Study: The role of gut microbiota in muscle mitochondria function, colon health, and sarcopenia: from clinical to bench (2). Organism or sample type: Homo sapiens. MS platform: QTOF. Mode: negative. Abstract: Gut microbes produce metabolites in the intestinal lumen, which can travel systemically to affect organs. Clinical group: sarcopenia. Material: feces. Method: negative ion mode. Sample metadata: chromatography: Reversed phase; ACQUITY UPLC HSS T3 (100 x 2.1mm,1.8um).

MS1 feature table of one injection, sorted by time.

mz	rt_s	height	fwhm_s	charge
363.211	509	4.7e2	2	-
60.988	509	3.1e2	5	-
768.860	509	3.1e2	3	-
195.932	510	4.7e2	15	-
222.952	511	8.5e2	45	-
455.315	511	7.9e2	3	-
471.324	511	2.8e2	2	-
495.367	511	5.9e2	4	-
101.002	511	5.6e2	53	-
192.958	512	5.2e2	16	-
219.845	512	4.5e2	17	-
170.887	512	4.9e2	15	-
499.333	512	2.7e2	3	-
291.231	513	3.5e2	2	-
243.790	514	3.3e2	6	-
241.180	515	9.4e2	26	-
225.926	515	9.1e2	16	-
469.279	515	6.3e2	3	-
445.235	516	8.7e2	3	-
216.880	516	5.5e2	39	-
210.949	516	4.8e2	13	-
270.974	516	3.1e2	14	-
524.311	516	6.3e2	10	-
221.842	516	2.6e2	3	-
460.282	517	4.7e2	3	-
522.295	517	2.9e2	3	-
211.946	517	4.6e2	8	-
218.876	517	4.5e2	28	-
471.324	517	4.4e2	3	-
495.330	517	2.9e2	4	-
199.902	517	2.4e2	4	-
119.947	518	3.3e2	11	-
514.336	519	6.3e2	3	-
521.292	519	7.8e2	7	-
495.367	519	4.7e2	4	-
498.342	519	2.9e2	3	-
770.861	520	3.1e2	12	-
510.235	521	4.6e2	5	-
927.541	521	6.0e2	3	-
534.279	521	4.9e2	4	-
